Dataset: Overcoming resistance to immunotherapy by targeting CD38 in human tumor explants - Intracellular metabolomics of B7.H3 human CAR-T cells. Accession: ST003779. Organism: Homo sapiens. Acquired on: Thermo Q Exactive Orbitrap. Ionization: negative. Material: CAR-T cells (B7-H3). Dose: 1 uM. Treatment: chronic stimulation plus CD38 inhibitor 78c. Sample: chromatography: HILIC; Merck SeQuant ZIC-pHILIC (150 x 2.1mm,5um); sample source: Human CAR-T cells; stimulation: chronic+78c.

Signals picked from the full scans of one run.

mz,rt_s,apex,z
180.041,95,4.0e5,-
126.031,95,3.9e5,-
167.057,95,3.8e5,-
185.047,95,3.7e5,-
112.040,95,3.7e5,-
96.009,95,3.7e5,-
196.063,95,3.5e5,-
123.031,95,3.1e5,-
112.015,95,3.1e5,-
227.068,95,3.0e5,-
139.015,95,3.0e5,-
208.072,95,3.0e5,-
245.079,95,2.9e5,-
223.073,95,2.8e5,-
110.024,95,2.8e5,-
178.025,95,2.6e5,-
112.051,95,2.5e5,-
857.522,95,2.4e5,1
247.095,95,2.3e5,-
193.036,95,2.3e5,-
150.067,96,1.4e6,-
179.057,96,1.3e6,-
154.947,96,1.3e6,-
166.062,96,1.1e6,-
152.046,96,1.1e6,-
173.047,96,9.3e5,-
205.073,96,8.9e5,-
178.062,96,8.8e5,-
191.057,96,8.8e5,-
135.067,96,8.5e5,-
150.031,96,8.5e5,-
138.067,96,8.1e5,-
228.089,96,7.3e5,-
292.891,96,6.7e5,-
218.068,96,6.6e5,-
133.041,96,6.3e5,-
151.051,96,6.3e5,-
232.084,96,6.2e5,-
370.869,96,6.2e5,-
788.550,96,6.2e5,1
177.041,96,6.1e5,-
204.089,96,6.1e5,-
144.056,96,6.1e5,-
138.031,96,5.9e5,-
191.093,96,5.9e5,-
151.062,96,5.8e5,-
188.057,96,5.8e5,-
203.057,96,5.7e5,-
108.056,96,5.5e5,-
217.073,96,5.5e5,-
255.100,96,5.4e5,-
135.056,96,5.3e5,-
174.078,96,5.2e5,-
158.036,96,5.2e5,-
241.084,96,5.1e5,-
174.067,96,5.0e5,-
203.094,96,4.9e5,-
153.030,96,4.8e5,-
230.068,96,4.8e5,-
147.031,96,4.7e5,-
243.099,96,4.7e5,-
200.057,96,4.6e5,-
199.062,96,4.5e5,-
116.025,96,4.4e5,-
244.084,96,4.4e5,-
212.094,96,4.4e5,-
207.088,96,4.3e5,-
190.062,96,4.3e5,-
164.083,96,4.3e5,-
176.057,96,4.3e5,-
226.073,96,4.3e5,-
221.068,96,4.2e5,-
219.088,96,4.2e5,-
183.067,96,4.1e5,-
242.104,96,4.1e5,-
149.035,96,4.0e5,-
134.072,96,4.0e5,-
812.547,96,4.0e5,1
213.089,96,3.9e5,-
199.073,96,3.9e5,-
237.089,96,3.9e5,-
246.099,96,3.9e5,-
189.041,96,3.9e5,-
155.046,96,3.9e5,-
192.078,96,3.7e5,-
258.099,96,3.7e5,-
271.095,96,3.7e5,-
194.057,96,3.7e5,-
207.052,96,3.6e5,-
161.083,96,3.6e5,-
211.073,96,3.6e5,-
206.068,96,3.5e5,-
231.088,96,3.5e5,-
158.072,96,3.4e5,-
239.105,96,3.4e5,-
259.094,96,3.4e5,-
217.084,96,3.4e5,-
143.036,96,3.4e5,-
162.078,96,3.4e5,-
192.089,96,3.4e5,-
169.052,96,3.3e5,-
117.020,96,3.3e5,-
176.083,96,3.3e5,-
257.115,96,3.3e5,-
155.036,96,3.3e5,-
167.046,96,3.3e5,-
172.051,96,3.3e5,-
233.924,96,3.2e5,-
231.100,96,3.2e5,-
216.052,96,3.1e5,-
146.047,96,3.1e5,-
215.093,96,3.1e5,-
274.094,96,3.0e5,-
182.047,96,3.0e5,-
188.094,96,3.0e5,-
260.078,96,3.0e5,-
269.115,96,3.0e5,-
234.099,96,3.0e5,-
156.057,96,3.0e5,-
224.094,96,2.9e5,-
215.105,96,2.9e5,-
174.042,96,2.9e5,-
227.105,96,2.9e5,-
215.068,96,2.9e5,-
257.079,96,2.9e5,-
282.111,96,2.8e5,-
233.068,96,2.8e5,-
273.110,96,2.8e5,-
201.089,96,2.8e5,-
212.057,96,2.7e5,-
206.057,96,2.7e5,-
267.099,96,2.7e5,-
219.052,96,2.7e5,-
192.041,96,2.7e5,-
270.099,96,2.6e5,-
215.057,96,2.6e5,-
235.083,96,2.6e5,-
188.046,96,2.6e5,-
256.084,96,2.6e5,-
262.094,96,2.6e5,-
204.052,96,2.6e5,-
285.110,96,2.6e5,-
253.084,96,2.5e5,-
242.068,96,2.5e5,-
213.078,96,2.5e5,-
165.030,96,2.5e5,-
814.562,96,2.4e5,1
229.073,96,2.4e5,-
201.041,96,2.4e5,-
283.095,96,2.3e5,-
294.110,96,2.3e5,-
142.041,96,2.3e5,-
119.036,96,2.2e5,-
203.068,96,2.2e5,-
254.116,96,2.2e5,-
270.110,96,2.2e5,-
204.078,96,2.2e5,-
743.544,96,2.2e5,-
289.105,96,2.1e5,-
261.110,96,2.1e5,-
246.063,96,2.0e5,-
250.084,96,2.0e5,-
247.083,96,2.0e5,-
268.095,96,2.0e5,-
166.026,96,2.0e5,-
228.052,96,1.9e5,-
151.026,96,1.9e5,-
165.067,96,1.9e5,-
287.126,96,1.9e5,-
238.073,96,1.9e5,-
278.116,96,1.9e5,-
245.115,96,1.9e5,-
797.536,96,1.8e5,-
214.109,96,1.8e5,-
188.083,96,1.8e5,-
252.100,96,1.8e5,-
312.122,96,1.8e5,-
256.095,96,1.7e5,-
254.104,96,1.7e5,-
722.515,97,1.4e6,1
748.532,97,1.3e6,1
746.514,97,9.0e5,-
883.538,97,8.6e5,-
747.519,97,7.8e5,-
861.553,97,7.3e5,1
847.594,97,7.2e5,-
750.548,97,6.9e5,1
774.545,97,5.2e5,-
775.552,97,4.6e5,1
852.580,97,4.4e5,1
772.531,97,3.9e5,-
764.527,97,3.7e5,1
810.532,97,3.6e5,1
697.294,97,3.5e5,-
835.535,97,3.2e5,-
909.552,97,3.1e5,-
859.537,97,3.1e5,1
422.230,97,2.9e5,-
912.571,97,2.4e5,-
845.579,97,2.3e5,-
536.504,97,2.3e5,-
837.552,97,2.2e5,-
827.566,97,2.2e5,-
700.531,97,2.0e5,-
760.518,97,2.0e5,-
655.422,97,2.0e5,-
173.083,98,7.6e5,-
82.041,98,7.5e5,-
842.559,98,6.3e5,1
194.939,98,5.2e5,-
310.902,98,5.2e5,-
185.083,98,4.5e5,-
229.084,98,4.2e5,-
854.595,98,4.1e5,-
786.532,98,3.7e5,1
173.957,98,3.3e5,-
114.019,98,3.0e5,-
126.020,98,2.8e5,-
141.067,98,2.8e5,-
164.066,98,2.3e5,-
357.301,98,2.2e5,-
122.024,98,2.1e5,-
251.105,98,2.1e5,-
174.031,98,1.8e5,-
122.055,98,1.8e5,-
768.556,98,1.8e5,-
117.046,98,1.8e5,-
365.342,98,1.7e5,-
792.542,99,9.1e5,1
866.558,99,3.0e5,1
894.589,99,2.6e5,1
144.020,99,2.5e5,-
473.282,99,1.8e5,-
281.115,99,1.7e5,-
850.564,99,1.7e5,-
327.232,99,1.6e5,-
846.591,101,1.4e6,-
311.295,101,5.9e5,1
485.279,101,5.7e5,-
844.574,101,5.7e5,-
778.563,101,5.4e5,1
826.562,101,5.1e5,-
828.578,101,4.8e5,1
255.221,101,4.5e5,-
724.527,101,3.4e5,-
896.604,101,2.5e5,-
573.331,101,2.0e5,-
421.226,102,1.3e6,-
313.078,102,9.0e5,1
353.200,102,8.7e5,1
397.226,102,8.5e5,1
671.143,102,7.1e5,1
766.542,102,6.1e5,1
441.252,102,5.2e5,1
742.541,102,4.5e5,-
529.304,102,3.5e5,-
830.593,102,2.9e5,-
765.573,102,2.6e5,-
373.045,102,2.2e5,-
279.232,102,2.2e5,-
806.558,102,1.9e5,1
329.248,102,1.7e5,-
305.248,102,1.7e5,-
762.550,102,1.7e5,-
309.174,103,1.2e6,1
279.163,103,1.2e6,1
435.957,103,8.3e5,-
309.153,103,8.2e5,1
868.575,103,6.3e5,1
848.604,103,4.8e5,1
269.248,103,4.4e5,-
323.189,103,3.9e5,-
303.233,103,3.6e5,-
804.579,103,3.2e5,1
309.279,103,2.4e5,-
807.597,103,2.2e5,-
451.253,103,1.8e5,-
892.574,103,1.8e5,-
239.238,103,1.7e5,-
575.349,103,1.7e5,-
293.142,104,7.6e5,1
818.558,104,7.5e5,1
341.179,104,7.3e5,1
870.590,104,6.8e5,1
339.163,104,4.1e5,-
414.200,104,3.9e5,-
323.169,104,3.2e5,-
872.605,104,3.0e5,-
403.306,104,2.9e5,-
275.168,104,2.8e5,-
367.216,104,2.3e5,-
447.134,104,2.0e5,-
329.269,104,2.0e5,-
225.025,104,1.8e5,-
874.620,104,1.8e5,-
296.140,104,1.8e5,-
347.280,104,1.8e5,-
479.285,104,1.8e5,-
273.127,104,1.7e5,-
183.011,105,2.7e5,-
632.322,105,2.5e5,-
855.599,105,2.5e5,1
552.272,105,2.4e5,-
735.531,105,1.8e5,-
283.137,106,1.3e6,1
227.201,106,1.0e6,1
269.121,106,6.0e5,-
528.272,106,4.8e5,1
280.952,106,4.8e5,-
241.217,106,4.2e5,-
806.594,106,4.1e5,-
311.133,106,3.8e5,-
385.178,106,3.4e5,1
253.217,106,3.4e5,-
237.116,106,2.7e5,-
297.047,106,2.6e5,-
297.167,106,2.0e5,-
686.423,106,2.0e5,-
325.166,106,1.9e5,-
761.548,106,1.8e5,-
616.472,106,1.7e5,-
307.137,106,1.7e5,-
251.095,108,1.2e6,1
327.163,108,9.7e5,1
249.153,108,9.5e5,1
295.137,108,8.7e5,-
279.123,108,5.6e5,1
281.142,108,5.4e5,-
325.148,108,5.2e5,1
277.144,108,4.9e5,-
313.148,108,4.0e5,-
269.085,108,3.8e5,-
205.159,108,3.3e5,-
255.106,108,3.1e5,-
283.101,108,3.0e5,-
299.259,108,2.5e5,-
471.117,108,1.9e5,-
269.130,108,1.9e5,-
716.526,108,1.8e5,-
369.980,108,1.7e5,-
672.406,108,1.7e5,-
297.243,109,7.6e5,1
209.085,109,6.9e5,-
240.058,109,5.2e5,-
822.579,109,3.0e5,-
265.157,109,2.3e5,-
341.143,109,2.2e5,-
235.137,109,2.1e5,-
133.066,109,1.7e5,-
252.073,109,1.7e5,-
248.079,110,8.6e5,2
255.069,110,5.8e5,-
257.175,110,4.8e5,-
239.140,110,4.0e5,-
500.278,110,2.4e5,-
224.027,110,2.1e5,-
267.105,110,2.1e5,-
485.133,110,2.0e5,-
225.072,110,1.8e5,-
337.054,110,1.6e5,-
269.212,111,7.7e5,1
271.227,111,3.9e5,-
241.072,111,3.2e5,-
299.026,111,2.8e5,-
239.129,111,2.1e5,-
267.160,111,1.9e5,-
304.064,111,1.7e5,-
216.124,112,8.5e5,-
401.088,112,7.6e5,1
199.170,112,5.4e5,-
283.191,112,3.0e5,-
311.222,112,2.5e5,-
269.139,112,2.4e5,-
343.260,112,2.2e5,-
193.090,112,2.2e5,-
195.070,112,2.0e5,-
285.207,112,2.0e5,-
313.238,112,1.7e5,-
241.054,113,6.1e5,-
97.041,113,4.9e5,-
135.031,113,2.4e5,-
222.040,113,2.3e5,-
185.154,114,7.4e5,-
367.064,116,6.6e5,1
93.009,116,3.6e5,-
188.058,116,2.5e5,-
200.057,116,2.3e5,-
211.134,116,2.0e5,-
82.030,116,1.9e5,-
117.019,116,1.9e5,-
194.940,116,1.7e5,-
498.289,117,7.5e5,1
209.094,117,7.5e5,-
253.144,117,2.8e5,-
433.030,117,2.6e5,-
412.170,117,2.4e5,-
483.169,117,2.1e5,-
213.149,117,2.0e5,-
149.009,118,1.4e6,-
155.108,118,2.6e5,-
